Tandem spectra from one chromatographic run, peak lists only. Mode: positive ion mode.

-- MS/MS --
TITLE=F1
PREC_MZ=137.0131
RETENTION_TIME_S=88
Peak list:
84.006 [9.30]
97.995 [23.24]
98.992 [8.33]
106.903 [7.21]
106.928 [9.45]
106.999 [100.00]
107.994 [8.50]
113.033 [8.01]
114.997 [6.89]
115.037 [8.50]
116.005 [96.34]
117.962 [8.97]
123.989 [8.65]
125.012 [17.31]
126.990 [7.69]
130.965 [7.37]
133.031 [7.69]
134.943 [7.86]

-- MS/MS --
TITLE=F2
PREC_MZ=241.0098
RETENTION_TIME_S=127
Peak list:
152.993 [4.08]
159.088 [6.41]
162.974 [100.00]
163.980 [4.90]
164.971 [10.15]
169.998 [5.02]
179.963 [4.67]
180.982 [32.32]
189.068 [5.72]
198.996 [5.37]
200.005 [5.72]
212.129 [4.55]
216.083 [6.77]
223.137 [5.02]
232.098 [4.79]

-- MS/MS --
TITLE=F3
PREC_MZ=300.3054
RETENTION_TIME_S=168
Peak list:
79.046 [32.48]
123.118 [29.88]
133.105 [29.88]
135.019 [29.88]
140.143 [56.54]
179.966 [48.08]
181.124 [29.23]
189.091 [34.42]
221.959 [37.67]
222.008 [30.53]
232.041 [31.18]
239.235 [48.70]
240.986 [29.88]
257.244 [100.00]
263.735 [40.94]
273.987 [32.48]
280.228 [31.18]
298.307 [32.48]

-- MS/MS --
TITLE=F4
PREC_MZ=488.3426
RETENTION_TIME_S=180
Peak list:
255.093 [21.90]
270.992 [24.89]
297.241 [20.60]
298.983 [21.03]
329.145 [21.03]
411.896 [20.60]
413.263 [100.00]
414.267 [41.64]
415.274 [24.03]
435.237 [22.75]
442.210 [21.90]
470.290 [42.07]
471.285 [24.03]
473.267 [22.75]
473.518 [21.90]
476.788 [26.62]
485.236 [30.90]
485.798 [21.90]

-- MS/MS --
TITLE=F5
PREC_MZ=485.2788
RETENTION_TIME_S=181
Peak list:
129.063 [21.58]
147.117 [25.34]
157.102 [21.58]
171.124 [26.28]
209.126 [41.29]
323.922 [21.58]
337.257 [51.15]
350.891 [22.05]
360.192 [25.34]
406.711 [24.88]
412.279 [38.96]
413.271 [49.28]
414.273 [38.02]
430.295 [66.65]
452.273 [28.15]
458.518 [28.15]
467.772 [24.88]
470.283 [100.00]

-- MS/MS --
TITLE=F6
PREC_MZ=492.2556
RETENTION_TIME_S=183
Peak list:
142.079 [13.51]
166.094 [15.80]
193.055 [18.96]
196.953 [12.93]
197.085 [14.36]
221.042 [13.51]
300.941 [17.52]
314.183 [14.94]
332.919 [14.07]
373.716 [13.21]
403.967 [13.21]
405.020 [13.51]
413.275 [13.51]
428.225 [13.78]
454.119 [13.21]
489.301 [100.00]
490.306 [40.23]
490.369 [14.94]

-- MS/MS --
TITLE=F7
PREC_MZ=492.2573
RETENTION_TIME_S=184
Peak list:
184.101 [39.87]
199.902 [30.68]
263.114 [35.57]
274.167 [100.00]
288.924 [57.66]
376.086 [31.27]
390.700 [31.27]
395.925 [30.05]
403.487 [33.75]
407.374 [33.75]
412.107 [31.90]
429.903 [31.27]
447.852 [33.12]
462.195 [37.42]
463.843 [31.90]
473.103 [36.80]
489.305 [42.32]
490.302 [50.91]

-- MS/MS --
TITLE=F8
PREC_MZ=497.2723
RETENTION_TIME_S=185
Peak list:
180.148 [4.82]
187.042 [5.91]
235.122 [6.19]
315.175 [6.33]
336.359 [5.50]
373.905 [5.64]
382.994 [5.64]
409.075 [6.33]
419.928 [5.36]
422.145 [5.64]
455.197 [4.82]
457.067 [5.09]
458.975 [5.09]
462.190 [5.23]
493.223 [5.23]
494.211 [100.00]
495.213 [80.86]
495.571 [4.95]

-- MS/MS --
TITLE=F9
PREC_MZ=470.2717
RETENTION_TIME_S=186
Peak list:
119.083 [4.14]
137.058 [4.61]
164.074 [5.08]
176.156 [4.01]
182.082 [5.34]
183.018 [4.88]
200.047 [4.07]
203.142 [5.21]
218.059 [12.09]
306.044 [4.14]
384.215 [7.42]
394.889 [4.01]
413.286 [6.88]
420.193 [4.34]
438.206 [100.00]
439.207 [34.55]
440.202 [22.05]
441.206 [4.48]

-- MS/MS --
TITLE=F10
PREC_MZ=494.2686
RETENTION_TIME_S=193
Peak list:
492.211 [100.00]

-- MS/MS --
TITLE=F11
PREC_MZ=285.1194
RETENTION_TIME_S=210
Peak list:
102.913 [50.00]
107.089 [48.75]
112.145 [62.17]
139.146 [56.10]
169.155 [51.20]
172.053 [45.10]
185.034 [51.20]
195.029 [47.55]
197.052 [64.62]
202.022 [57.31]
209.085 [74.38]
212.085 [48.75]
243.164 [52.45]
248.166 [47.55]
249.111 [57.31]
268.070 [53.65]
273.154 [60.96]
283.176 [100.00]

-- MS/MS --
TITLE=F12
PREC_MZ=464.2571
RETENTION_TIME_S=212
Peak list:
74.088 [49.01]
182.077 [40.83]
233.269 [52.07]
280.887 [40.83]
293.038 [38.78]
331.854 [50.00]
333.731 [39.81]
336.086 [49.01]
344.938 [43.88]
351.187 [42.85]
357.081 [40.83]
376.871 [49.01]
387.949 [100.00]
392.202 [40.83]
394.926 [59.21]
408.951 [40.83]
433.162 [40.83]
462.238 [42.85]

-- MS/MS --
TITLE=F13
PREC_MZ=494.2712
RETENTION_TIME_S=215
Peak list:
110.064 [20.80]
119.977 [25.60]
141.937 [23.19]
217.014 [19.20]
218.029 [18.40]
226.954 [35.60]
236.047 [67.20]
238.043 [60.41]
257.973 [34.39]
281.170 [18.40]
288.922 [35.21]
335.770 [20.80]
393.014 [20.40]
399.840 [20.00]
418.864 [22.00]
460.035 [20.00]
492.210 [88.40]
492.250 [100.00]

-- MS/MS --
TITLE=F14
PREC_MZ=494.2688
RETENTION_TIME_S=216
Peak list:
137.021 [21.30]
172.077 [23.47]
236.048 [71.73]
241.955 [25.65]
288.921 [28.25]
307.788 [20.87]
325.275 [21.30]
326.993 [23.90]
354.964 [21.30]
358.877 [24.77]
368.054 [25.22]
373.964 [21.30]
408.908 [24.77]
417.409 [28.25]
484.219 [21.73]
491.290 [30.42]
492.217 [81.68]
492.251 [100.00]

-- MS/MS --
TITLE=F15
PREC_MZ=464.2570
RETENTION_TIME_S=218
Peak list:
249.909 [80.19]
462.216 [100.00]

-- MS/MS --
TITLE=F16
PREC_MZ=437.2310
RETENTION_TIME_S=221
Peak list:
107.966 [35.08]
160.935 [38.07]
164.103 [38.07]
196.053 [38.07]
198.087 [35.84]
207.179 [33.60]
329.390 [38.81]
350.885 [63.46]
359.228 [36.58]
364.862 [38.81]
370.241 [46.26]
374.931 [34.34]
378.925 [57.47]
380.108 [35.84]
398.949 [44.05]
414.038 [34.34]
424.225 [100.00]
435.281 [39.57]

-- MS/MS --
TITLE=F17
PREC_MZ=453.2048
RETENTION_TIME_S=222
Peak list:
132.038 [79.76]
175.042 [71.02]
175.179 [56.53]
186.051 [85.51]
207.136 [73.94]
312.101 [68.15]
341.938 [73.94]
355.144 [56.53]
359.432 [92.76]
371.909 [59.45]
374.280 [63.78]
376.926 [73.94]
380.170 [69.60]
394.266 [63.78]
404.249 [59.45]
450.215 [65.24]
450.254 [100.00]
451.259 [63.78]

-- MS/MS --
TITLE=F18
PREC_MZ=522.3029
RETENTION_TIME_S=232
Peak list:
194.085 [57.51]
200.951 [68.49]
224.073 [57.51]
242.283 [73.95]
262.892 [61.64]
270.205 [69.87]
284.939 [58.89]
294.030 [63.02]
334.858 [57.51]
337.105 [60.27]
428.251 [68.49]
434.849 [65.73]
435.887 [61.64]
447.921 [79.42]
458.051 [80.80]
478.883 [100.00]
484.792 [61.64]
507.490 [83.55]

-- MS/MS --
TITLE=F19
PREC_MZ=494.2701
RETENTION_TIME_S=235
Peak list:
222.183 [45.92]
278.206 [45.92]
298.867 [55.10]
331.389 [54.08]
358.880 [52.04]
363.062 [45.92]
371.003 [46.94]
380.181 [54.08]
384.207 [51.02]
404.308 [68.39]
412.047 [48.98]
414.009 [53.06]
418.120 [69.41]
426.285 [54.08]
433.319 [47.96]
436.074 [48.98]
452.218 [47.96]
492.217 [100.00]

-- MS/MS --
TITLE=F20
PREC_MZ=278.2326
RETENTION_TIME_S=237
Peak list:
99.078 [80.01]
148.897 [78.37]
159.129 [85.03]
170.958 [78.37]
180.980 [73.35]
183.020 [81.66]
187.034 [95.05]
196.047 [85.03]
209.030 [78.37]
211.083 [73.35]
212.024 [98.35]
212.752 [83.38]
236.985 [100.00]
237.043 [98.35]
239.962 [78.37]
246.742 [76.72]
256.096 [75.00]
261.213 [73.35]

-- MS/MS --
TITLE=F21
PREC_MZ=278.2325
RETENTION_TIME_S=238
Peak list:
138.064 [63.78]
140.863 [66.67]
195.010 [88.39]
198.040 [73.94]
201.015 [81.17]
201.976 [79.72]
211.026 [68.11]
213.877 [65.22]
213.927 [78.28]
217.089 [92.78]
223.107 [81.17]
224.104 [69.56]
235.096 [68.11]
241.083 [75.39]
242.900 [88.39]
253.920 [69.56]
255.057 [100.00]
275.728 [75.39]

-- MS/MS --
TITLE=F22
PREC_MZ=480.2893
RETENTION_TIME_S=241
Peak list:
146.013 [13.51]
181.975 [12.92]
199.147 [15.92]
246.292 [12.62]
262.144 [14.12]
275.035 [14.12]
275.196 [13.22]
325.846 [12.92]
339.246 [15.02]
344.921 [18.93]
362.399 [16.22]
377.265 [14.72]
378.968 [18.63]
405.206 [13.82]
405.671 [13.82]
427.993 [13.22]
463.257 [12.92]
478.233 [100.00]

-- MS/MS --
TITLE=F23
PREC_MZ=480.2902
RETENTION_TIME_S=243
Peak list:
158.956 [7.89]
184.096 [6.80]
211.992 [6.96]
253.872 [6.80]
277.800 [7.89]
297.122 [7.11]
326.931 [7.42]
337.982 [7.42]
352.419 [7.11]
365.036 [8.81]
377.253 [6.96]
424.033 [7.89]
462.233 [11.13]
467.060 [7.11]
468.730 [7.11]
472.572 [7.11]
475.453 [8.04]
478.230 [100.00]

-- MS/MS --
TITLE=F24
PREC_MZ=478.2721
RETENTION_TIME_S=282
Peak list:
107.032 [71.92]
165.998 [82.49]
225.184 [73.67]
229.058 [87.74]
302.980 [77.17]
322.905 [77.17]
332.849 [73.67]
374.859 [75.42]
392.175 [100.00]
392.861 [82.49]
400.873 [75.42]
404.382 [85.99]
404.819 [73.67]
419.250 [73.67]
432.170 [84.24]
455.124 [75.42]
475.325 [82.49]
476.217 [75.42]

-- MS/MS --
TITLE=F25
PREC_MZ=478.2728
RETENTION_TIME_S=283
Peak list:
478.040 [0.58]
478.161 [0.50]
478.235 [100.00]

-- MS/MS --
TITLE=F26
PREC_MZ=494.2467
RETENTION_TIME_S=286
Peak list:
221.156 [13.31]
226.883 [12.74]
238.984 [13.60]
250.114 [13.31]
288.919 [23.21]
294.929 [12.74]
356.906 [18.41]
362.927 [22.93]
403.167 [11.89]
414.971 [14.72]
423.314 [14.44]
442.194 [12.18]
452.843 [13.60]
454.008 [18.12]
463.722 [16.14]
489.688 [12.46]
492.254 [100.00]
492.457 [13.60]

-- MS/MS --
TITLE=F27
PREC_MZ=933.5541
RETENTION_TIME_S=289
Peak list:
478.233 [100.00]
479.235 [31.81]
480.232 [32.01]
481.232 [13.51]

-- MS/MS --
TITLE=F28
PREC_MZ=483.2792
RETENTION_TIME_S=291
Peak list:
372.236 [3.29]
384.213 [3.59]
442.892 [4.32]
480.231 [100.00]
481.233 [73.88]

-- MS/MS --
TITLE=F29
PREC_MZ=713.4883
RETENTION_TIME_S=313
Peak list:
198.963 [100.00]
226.959 [94.54]
281.142 [85.46]
282.907 [94.54]
296.162 [78.16]
302.140 [69.08]
372.157 [70.92]
413.180 [67.24]
461.034 [70.92]
483.056 [76.32]
496.576 [74.54]
506.930 [83.62]
507.898 [67.24]
580.909 [81.78]
603.723 [74.54]
641.357 [90.86]
657.743 [70.92]
676.264 [80.00]

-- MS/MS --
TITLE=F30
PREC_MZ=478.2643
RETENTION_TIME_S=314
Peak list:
111.084 [47.20]
187.085 [47.20]
209.113 [59.54]
292.027 [48.32]
320.748 [51.68]
335.216 [52.84]
344.955 [48.32]
381.786 [46.09]
389.736 [50.56]
392.151 [49.44]
400.295 [73.04]
405.167 [60.70]
420.963 [60.70]
421.948 [56.19]
428.167 [47.20]
437.910 [46.09]
454.220 [51.68]
476.226 [100.00]

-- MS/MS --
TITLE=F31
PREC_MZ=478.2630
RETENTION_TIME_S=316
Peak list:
101.003 [53.85]
202.850 [51.29]
258.954 [51.29]
263.121 [61.56]
283.916 [66.68]
288.931 [53.85]
305.913 [51.29]
326.029 [65.39]
340.296 [80.81]
372.885 [51.29]
381.029 [61.56]
400.905 [51.29]
410.209 [52.59]
411.197 [76.93]
415.356 [58.98]
417.768 [65.39]
439.119 [52.59]
476.291 [100.00]

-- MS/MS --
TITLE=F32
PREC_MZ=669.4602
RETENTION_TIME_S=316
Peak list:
135.053 [55.56]
140.078 [74.63]
185.074 [71.46]
195.949 [79.40]
227.959 [66.68]
236.008 [74.63]
270.977 [77.80]
293.218 [66.68]
394.887 [100.00]
416.866 [57.17]
419.377 [88.96]
435.229 [60.34]
488.865 [57.17]
514.807 [60.34]
532.851 [61.94]
606.250 [61.94]
621.742 [74.63]
667.287 [58.77]

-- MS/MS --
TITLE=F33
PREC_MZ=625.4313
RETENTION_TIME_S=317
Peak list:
107.963 [75.00]
185.074 [70.83]
226.949 [87.50]
239.081 [58.33]
256.010 [56.93]
285.043 [56.93]
360.825 [59.74]
416.805 [62.50]
418.769 [72.24]
424.909 [100.00]
436.957 [61.09]
452.191 [61.09]
486.860 [100.00]
488.882 [58.33]
504.823 [56.93]
526.092 [70.83]
585.388 [69.43]
596.781 [63.91]

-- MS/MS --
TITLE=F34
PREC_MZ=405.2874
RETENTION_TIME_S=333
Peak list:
100.079 [71.96]
105.064 [54.87]
134.065 [47.58]
221.071 [51.21]
226.950 [62.19]
255.043 [52.45]
271.983 [52.45]
307.881 [58.53]
307.927 [46.34]
321.881 [60.98]
339.928 [100.00]
344.895 [71.96]
347.220 [46.34]
348.987 [63.43]
350.885 [47.58]
359.884 [52.45]
360.885 [53.66]
403.256 [57.32]

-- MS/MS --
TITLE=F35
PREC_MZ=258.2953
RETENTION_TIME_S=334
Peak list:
71.917 [43.99]
101.061 [52.97]
107.089 [40.99]
112.922 [48.00]
123.075 [42.99]
137.098 [52.97]
140.071 [40.99]
159.138 [42.99]
165.158 [44.99]
177.945 [51.00]
180.947 [41.99]
189.162 [43.99]
201.992 [51.00]
232.023 [50.00]
240.265 [48.00]
249.119 [41.99]
256.256 [80.97]
256.294 [100.00]

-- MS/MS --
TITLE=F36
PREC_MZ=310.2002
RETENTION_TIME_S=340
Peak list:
126.069 [74.64]
131.098 [66.68]
133.980 [69.86]
143.998 [68.29]
149.869 [68.29]
218.013 [65.12]
225.053 [76.21]
247.207 [65.12]
271.190 [66.68]
275.014 [65.12]
275.054 [82.56]
277.203 [74.64]
282.085 [84.17]
283.038 [66.68]
296.036 [71.47]
300.976 [69.86]
308.074 [100.00]
308.294 [85.73]

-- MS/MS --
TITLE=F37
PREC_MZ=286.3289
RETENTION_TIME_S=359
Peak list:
101.964 [51.94]
113.057 [39.20]
114.952 [39.20]
156.134 [45.08]
172.090 [41.17]
174.093 [36.27]
183.021 [41.17]
220.929 [32.34]
230.899 [43.11]
236.973 [52.94]
262.951 [35.28]
268.295 [31.37]
271.204 [51.94]
272.993 [35.28]
284.294 [100.00]

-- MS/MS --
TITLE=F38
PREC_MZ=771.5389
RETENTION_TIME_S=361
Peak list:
158.969 [73.00]
226.950 [100.00]
380.128 [94.59]
430.919 [58.11]
477.216 [58.11]
488.875 [63.52]
507.125 [59.48]
600.298 [60.82]
603.750 [62.19]
618.730 [56.78]
655.767 [59.48]
661.835 [56.78]
662.716 [60.82]
679.360 [58.11]
679.796 [59.48]
685.395 [62.19]
694.238 [56.78]
723.026 [56.78]

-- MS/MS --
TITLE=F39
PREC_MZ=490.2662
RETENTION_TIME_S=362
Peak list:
158.974 [45.08]
160.140 [40.15]
241.081 [36.89]
276.867 [50.82]
324.692 [38.52]
356.982 [37.70]
383.153 [47.55]
401.167 [50.82]
402.202 [45.08]
419.176 [53.27]
419.325 [42.63]
424.183 [100.00]
442.195 [67.20]
443.201 [38.52]
445.204 [37.70]
451.376 [41.81]
487.960 [37.70]
488.418 [44.26]

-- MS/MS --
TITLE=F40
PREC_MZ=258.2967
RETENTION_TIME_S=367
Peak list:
108.086 [24.10]
111.121 [36.72]
113.061 [27.71]
164.894 [27.11]
165.160 [27.11]
178.985 [25.90]
179.959 [26.51]
180.026 [27.11]
188.983 [55.42]
192.943 [25.30]
197.027 [31.32]
216.947 [25.90]
227.071 [29.52]
236.159 [25.90]
243.136 [25.30]
256.177 [27.71]
256.266 [57.22]
256.300 [100.00]

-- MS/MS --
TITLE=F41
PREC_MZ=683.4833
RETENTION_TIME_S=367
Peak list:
158.964 [67.87]
216.104 [100.00]
323.137 [98.26]
324.899 [67.87]
343.151 [71.47]
347.140 [67.87]
381.134 [67.87]
383.211 [73.21]
397.216 [69.67]
423.736 [67.87]
443.199 [67.87]
557.291 [73.21]
586.309 [69.67]
615.185 [69.67]
636.767 [76.82]
653.058 [78.62]
681.337 [69.67]
681.768 [82.16]

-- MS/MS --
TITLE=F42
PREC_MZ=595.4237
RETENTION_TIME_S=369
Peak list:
135.003 [74.01]
233.087 [86.03]
246.108 [74.01]
256.128 [84.01]
274.728 [93.97]
320.865 [78.02]
321.140 [96.03]
398.747 [91.98]
412.181 [75.99]
416.703 [88.02]
480.318 [81.98]
480.815 [80.00]
489.155 [78.02]
509.214 [100.00]
535.830 [100.00]
545.147 [74.01]
562.133 [90.00]
591.353 [80.00]

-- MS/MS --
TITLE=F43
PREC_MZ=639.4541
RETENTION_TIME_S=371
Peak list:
111.041 [82.15]
197.969 [91.08]
226.952 [82.15]
291.130 [76.77]
335.278 [100.00]
404.862 [74.98]
453.970 [87.49]
468.766 [85.69]
513.773 [91.08]
515.827 [76.77]
517.003 [78.56]
561.115 [74.98]
596.003 [74.98]
597.316 [74.98]
603.865 [83.90]
609.358 [74.98]
637.083 [91.08]
637.315 [80.36]

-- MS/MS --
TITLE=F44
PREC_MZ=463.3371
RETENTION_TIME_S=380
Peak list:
81.928 [71.19]
156.076 [81.36]
170.054 [62.71]
235.135 [86.44]
244.120 [86.44]
252.201 [86.44]
276.948 [61.02]
283.172 [62.71]
317.197 [76.27]
351.254 [67.80]
353.982 [62.71]
366.159 [66.10]
371.157 [67.80]
381.160 [64.41]
398.175 [100.00]
407.183 [74.58]
420.207 [81.36]
460.206 [64.41]

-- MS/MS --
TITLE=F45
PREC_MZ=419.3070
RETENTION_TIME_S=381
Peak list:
149.023 [77.03]
171.062 [63.95]
187.824 [77.03]
199.102 [100.00]
217.043 [63.95]
281.137 [65.58]
288.924 [65.58]
293.142 [67.21]
294.139 [70.51]
319.160 [65.58]
322.360 [77.03]
350.896 [98.40]
354.889 [65.58]
357.112 [73.77]
357.240 [73.77]
390.714 [100.00]
409.158 [72.17]
416.142 [62.32]

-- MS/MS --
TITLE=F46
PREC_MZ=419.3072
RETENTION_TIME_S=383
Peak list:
107.969 [61.53]
114.851 [43.58]
134.013 [35.89]
216.923 [64.95]
220.933 [37.61]
238.135 [41.03]
262.028 [45.29]
285.834 [40.16]
293.151 [41.87]
295.137 [35.89]
301.699 [38.45]
313.212 [41.03]
322.886 [37.61]
330.988 [47.87]
337.760 [37.61]
338.367 [40.16]
350.890 [100.00]
394.827 [38.45]

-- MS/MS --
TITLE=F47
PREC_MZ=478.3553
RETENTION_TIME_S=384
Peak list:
107.963 [49.37]
170.888 [70.91]
218.914 [53.15]
277.147 [50.63]
328.185 [49.37]
352.113 [55.69]
373.414 [51.90]
395.001 [63.30]
414.816 [74.67]
420.260 [55.69]
434.254 [100.00]
435.260 [58.22]
443.679 [62.03]
449.278 [75.94]
450.274 [86.09]
472.163 [49.37]
475.797 [50.63]
476.749 [63.30]

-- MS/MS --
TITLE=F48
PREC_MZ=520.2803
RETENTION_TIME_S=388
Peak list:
132.986 [71.65]
135.050 [79.13]
158.967 [74.64]
261.714 [77.64]
274.215 [73.15]
288.926 [86.54]
340.151 [82.12]
342.898 [77.64]
373.148 [73.15]
385.176 [76.14]
404.961 [77.64]
417.229 [76.14]
443.900 [76.14]
454.180 [80.63]
462.226 [77.64]
501.776 [83.62]
517.372 [100.00]
518.374 [80.63]

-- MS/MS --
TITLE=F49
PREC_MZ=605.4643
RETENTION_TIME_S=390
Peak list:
129.986 [56.51]
136.056 [56.51]
220.934 [65.24]
273.985 [66.65]
283.124 [75.38]
298.935 [60.90]
362.209 [59.44]
440.160 [73.92]
461.260 [65.24]
494.848 [100.00]
509.253 [65.24]
522.846 [57.97]
533.796 [65.24]
538.490 [63.77]
557.288 [57.97]
586.259 [57.97]
603.329 [57.97]
603.416 [57.97]

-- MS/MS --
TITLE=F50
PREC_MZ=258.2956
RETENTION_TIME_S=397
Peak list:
101.951 [34.24]
111.114 [31.49]
113.935 [32.20]
130.109 [36.98]
135.176 [39.73]
143.106 [29.46]
155.105 [31.49]
158.925 [34.24]
169.117 [31.49]
184.030 [30.14]
189.166 [32.20]
218.013 [32.20]
218.078 [42.47]
218.128 [30.82]
254.173 [29.46]
255.170 [31.49]
256.268 [58.21]
256.300 [100.00]

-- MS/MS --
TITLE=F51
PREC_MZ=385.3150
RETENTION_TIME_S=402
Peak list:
143.085 [62.87]
152.964 [55.72]
155.105 [71.43]
157.134 [61.45]
173.071 [75.73]
173.134 [71.43]
232.894 [62.87]
258.317 [65.70]
310.138 [59.98]
319.697 [59.98]
320.840 [58.56]
325.092 [68.59]
343.134 [100.00]
354.360 [61.45]
364.326 [67.12]
365.033 [65.70]
383.220 [59.98]
383.315 [57.14]

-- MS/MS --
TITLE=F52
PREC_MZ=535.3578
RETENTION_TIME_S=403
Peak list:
160.948 [43.75]
226.953 [53.74]
257.110 [54.99]
308.867 [48.77]
333.178 [47.52]
342.917 [46.26]
355.864 [45.01]
412.166 [75.01]
419.176 [45.01]
458.824 [46.26]
479.939 [43.75]
496.785 [51.25]
513.074 [46.26]
533.331 [68.79]
533.374 [100.00]

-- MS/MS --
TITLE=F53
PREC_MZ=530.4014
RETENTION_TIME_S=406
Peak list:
129.986 [47.79]
133.085 [50.00]
135.051 [51.13]
165.942 [50.00]
174.109 [61.10]
207.149 [52.23]
232.205 [50.00]
271.152 [100.00]
329.148 [53.33]
337.091 [54.44]
423.189 [51.13]
451.687 [56.69]
453.177 [48.90]
462.967 [61.10]
489.212 [52.23]
501.810 [51.13]
502.831 [48.90]
510.009 [58.90]

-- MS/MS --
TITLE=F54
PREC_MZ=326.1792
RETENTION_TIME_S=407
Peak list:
119.086 [98.76]
153.032 [62.96]
191.149 [49.38]
196.113 [92.57]
197.999 [51.86]
199.221 [60.49]
210.049 [62.96]
230.075 [61.73]
235.134 [49.38]
254.297 [51.86]
264.938 [81.50]
265.187 [69.12]
286.032 [64.20]
286.306 [53.09]
287.312 [100.00]
308.000 [50.62]
324.160 [50.62]
324.271 [64.20]

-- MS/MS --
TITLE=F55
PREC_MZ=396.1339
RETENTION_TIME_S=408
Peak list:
116.052 [14.26]
157.930 [5.67]
172.115 [50.73]
196.113 [6.65]
218.102 [100.00]
219.105 [8.26]
220.086 [10.70]
222.985 [8.43]
270.990 [6.81]
300.921 [7.62]
309.182 [6.32]
311.130 [7.78]
326.153 [5.83]
367.398 [6.81]
379.252 [5.51]

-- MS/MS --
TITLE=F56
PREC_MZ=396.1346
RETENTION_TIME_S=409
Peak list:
59.078 [3.55]
103.079 [3.89]
116.052 [9.42]
118.052 [3.21]
172.115 [13.39]
173.115 [5.81]
174.111 [3.35]
190.874 [3.21]
196.112 [9.01]
217.805 [3.14]
218.061 [3.89]
218.103 [100.00]
219.106 [13.66]
220.098 [5.47]
222.984 [10.17]
271.203 [3.28]
326.151 [4.03]
376.856 [3.28]

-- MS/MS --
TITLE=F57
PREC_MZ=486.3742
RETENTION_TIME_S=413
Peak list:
147.046 [58.54]
147.073 [51.20]
149.146 [62.18]
198.122 [70.72]
209.118 [63.38]
213.076 [57.31]
216.916 [59.74]
226.949 [52.44]
233.188 [51.20]
289.935 [54.87]
310.246 [60.97]
357.185 [100.00]
374.006 [53.64]
388.851 [54.87]
411.136 [59.74]
437.964 [70.72]
442.187 [82.92]
461.765 [53.64]

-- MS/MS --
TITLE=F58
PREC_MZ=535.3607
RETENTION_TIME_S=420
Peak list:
126.069 [100.00]
148.893 [73.20]
200.073 [85.72]
226.951 [73.20]
231.133 [73.20]
232.936 [73.20]
237.931 [100.00]
271.153 [91.11]
397.115 [89.29]
405.867 [80.34]
423.780 [89.29]
467.169 [78.58]
472.011 [75.02]
473.907 [83.91]
524.896 [76.77]
532.389 [92.86]
532.426 [91.11]
533.321 [85.72]

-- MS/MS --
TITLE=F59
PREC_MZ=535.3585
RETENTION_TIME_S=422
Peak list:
166.088 [42.87]
183.173 [42.87]
226.950 [60.97]
235.124 [43.80]
263.117 [39.03]
330.181 [39.99]
341.202 [48.56]
346.064 [39.03]
397.112 [47.60]
405.218 [43.80]
436.050 [41.91]
452.872 [41.91]
476.328 [40.95]
478.040 [42.87]
504.308 [48.56]
529.310 [43.80]
532.385 [100.00]
533.378 [68.54]

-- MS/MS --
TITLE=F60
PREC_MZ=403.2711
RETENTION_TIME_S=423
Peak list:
207.172 [45.16]
216.011 [43.01]
220.178 [39.78]
220.932 [100.00]
235.125 [38.70]
306.929 [60.22]
327.190 [40.87]
333.960 [40.87]
342.184 [58.04]
358.889 [46.24]
359.896 [49.47]
360.206 [39.78]
366.944 [46.24]
382.210 [54.84]
401.163 [39.78]
401.224 [82.80]
401.267 [77.39]
401.743 [56.99]

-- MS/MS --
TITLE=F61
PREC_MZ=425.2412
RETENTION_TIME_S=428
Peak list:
115.023 [66.67]
116.048 [79.64]
150.815 [88.89]
203.065 [68.53]
213.899 [85.24]
220.941 [92.62]
225.184 [74.09]
295.067 [87.06]
300.855 [100.00]
325.213 [96.35]
327.147 [75.95]
332.220 [68.53]
356.138 [68.53]
357.134 [66.67]
365.184 [79.64]
384.184 [70.40]
407.227 [74.09]
423.212 [74.09]

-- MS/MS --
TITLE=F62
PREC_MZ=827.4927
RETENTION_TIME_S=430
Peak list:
172.112 [8.93]
220.936 [9.72]
270.980 [7.93]
288.937 [8.53]
323.140 [8.14]
365.188 [12.90]
366.202 [9.12]
368.116 [9.12]
425.216 [100.00]
426.220 [50.59]
437.199 [8.14]
441.196 [8.73]
482.887 [9.33]
494.571 [8.73]
664.781 [9.12]
696.857 [7.74]
728.773 [10.12]
752.759 [9.52]

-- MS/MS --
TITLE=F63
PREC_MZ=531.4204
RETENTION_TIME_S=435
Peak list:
288.930 [68.32]
309.059 [76.66]
319.177 [85.01]
330.922 [74.97]
350.110 [73.34]
358.154 [100.00]
382.657 [83.31]
402.004 [68.32]
420.861 [74.97]
446.117 [71.64]
463.203 [70.01]
468.874 [83.31]
481.156 [70.01]
493.247 [88.33]
526.625 [70.01]
527.466 [66.66]
529.309 [71.64]
529.804 [78.29]

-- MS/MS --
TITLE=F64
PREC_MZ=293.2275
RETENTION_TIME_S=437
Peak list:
102.089 [51.59]
112.114 [49.49]
112.920 [53.69]
149.117 [54.74]
158.962 [94.79]
160.133 [100.00]
184.108 [49.49]
196.149 [60.02]
214.919 [51.59]
226.947 [69.50]
228.123 [43.16]
230.903 [47.40]
250.037 [47.40]
268.124 [49.49]
271.871 [60.02]
273.208 [55.79]
291.195 [44.21]
291.221 [78.94]

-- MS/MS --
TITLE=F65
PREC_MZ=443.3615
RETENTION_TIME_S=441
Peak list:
107.968 [55.48]
156.138 [42.60]
175.116 [53.47]
232.102 [63.39]
264.928 [48.54]
288.926 [70.34]
294.955 [49.54]
301.249 [45.57]
311.928 [50.50]
337.200 [46.55]
351.199 [48.54]
373.184 [40.61]
375.239 [44.56]
419.148 [42.60]
422.892 [50.50]
441.174 [79.25]
441.268 [100.00]
441.295 [66.36]

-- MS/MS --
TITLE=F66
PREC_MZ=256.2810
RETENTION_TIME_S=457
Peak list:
48.011 [91.37]
95.084 [75.87]
109.102 [82.74]
126.936 [84.45]
135.118 [70.67]
144.007 [77.59]
153.996 [100.00]
157.110 [89.65]
163.138 [68.95]
167.987 [72.39]
181.921 [70.67]
182.980 [68.95]
189.163 [75.87]
194.197 [72.39]
204.769 [70.67]
215.171 [70.67]
219.212 [75.87]
237.212 [82.74]

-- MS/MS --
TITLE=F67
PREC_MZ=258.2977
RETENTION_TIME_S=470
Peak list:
109.101 [57.59]
111.030 [47.81]
119.084 [39.14]
140.916 [45.65]
149.079 [42.38]
151.110 [43.46]
169.105 [48.90]
180.103 [46.75]
180.993 [58.69]
196.033 [42.38]
201.165 [40.21]
214.926 [42.38]
232.924 [44.56]
233.047 [40.21]
234.967 [40.21]
240.265 [44.56]
256.260 [100.00]
256.296 [39.14]

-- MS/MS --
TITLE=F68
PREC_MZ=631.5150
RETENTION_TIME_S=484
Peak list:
158.964 [8.36]
235.126 [7.42]
288.920 [6.47]
325.178 [6.31]
325.233 [7.57]
325.268 [6.94]
327.229 [100.00]
327.288 [6.94]
328.230 [30.59]
331.230 [8.36]
337.789 [6.78]
345.236 [15.61]
357.898 [8.67]
483.900 [7.42]
499.889 [6.78]
513.240 [9.31]
571.850 [6.62]
585.536 [6.62]

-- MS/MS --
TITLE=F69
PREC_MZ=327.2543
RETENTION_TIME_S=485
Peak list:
123.115 [45.77]
192.941 [48.18]
214.945 [56.61]
222.129 [53.01]
235.125 [44.58]
248.093 [45.77]
248.272 [59.03]
254.157 [51.78]
261.181 [53.01]
268.271 [51.78]
274.968 [54.20]
285.275 [51.78]
286.309 [48.18]
295.204 [49.41]
308.136 [48.18]
308.262 [46.99]
325.158 [44.58]
325.269 [100.00]

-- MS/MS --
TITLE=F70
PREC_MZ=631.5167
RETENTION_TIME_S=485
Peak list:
59.887 [4.34]
135.853 [5.55]
220.846 [4.34]
220.934 [7.57]
270.868 [4.54]
302.151 [6.16]
325.206 [5.15]
327.229 [100.00]
328.231 [39.50]
345.240 [47.27]
346.240 [19.40]
362.925 [4.54]
387.436 [4.95]
424.902 [6.67]
622.001 [5.05]
628.356 [8.79]
628.415 [4.95]
629.448 [4.75]

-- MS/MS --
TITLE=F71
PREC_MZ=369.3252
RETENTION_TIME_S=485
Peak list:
158.159 [3.29]
172.039 [3.66]
263.040 [4.13]
281.179 [4.51]
282.114 [4.41]
288.926 [5.54]
301.173 [3.38]
304.948 [3.66]
327.060 [3.47]
327.230 [100.00]
328.167 [3.47]
328.230 [35.86]
329.238 [6.29]
345.235 [24.13]
346.240 [6.48]
355.098 [4.51]

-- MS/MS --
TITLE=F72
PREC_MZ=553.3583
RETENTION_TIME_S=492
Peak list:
99.988 [82.65]
126.024 [82.65]
140.080 [82.65]
172.044 [78.84]
187.035 [92.31]
249.154 [84.56]
260.105 [100.00]
288.922 [84.56]
303.108 [76.87]
355.194 [74.96]
417.760 [88.43]
419.907 [86.53]
439.156 [96.12]
486.852 [74.96]
525.667 [92.31]
527.407 [98.03]
551.358 [76.87]
551.826 [88.43]

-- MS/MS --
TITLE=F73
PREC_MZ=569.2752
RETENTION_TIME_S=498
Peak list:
158.969 [31.16]
226.948 [100.00]
235.131 [24.70]
288.927 [24.70]
362.925 [31.76]
392.819 [30.59]
430.917 [25.87]
434.902 [27.65]
440.977 [31.76]
451.854 [29.99]
455.197 [30.59]
475.808 [25.29]
496.906 [28.22]
499.117 [27.65]
519.001 [27.05]
523.790 [24.70]
534.257 [25.87]
566.426 [25.29]

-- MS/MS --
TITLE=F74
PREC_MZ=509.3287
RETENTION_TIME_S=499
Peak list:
90.976 [40.91]
159.063 [35.47]
199.146 [42.75]
217.057 [50.91]
217.949 [40.00]
226.949 [100.00]
239.965 [39.10]
256.300 [37.28]
303.966 [43.65]
330.922 [39.10]
335.186 [46.37]
357.111 [43.65]
365.146 [52.72]
371.160 [70.94]
372.169 [36.38]
419.807 [37.28]
489.809 [39.10]
507.059 [49.09]

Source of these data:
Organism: Cyanobacteria
Acquired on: maXis
Study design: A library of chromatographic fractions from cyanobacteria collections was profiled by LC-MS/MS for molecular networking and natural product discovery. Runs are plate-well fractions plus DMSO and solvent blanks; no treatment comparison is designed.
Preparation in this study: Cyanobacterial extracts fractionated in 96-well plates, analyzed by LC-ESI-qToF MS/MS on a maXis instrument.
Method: LC-ESI-qToF MS/MS, maXis
Title: Cyanobacteria
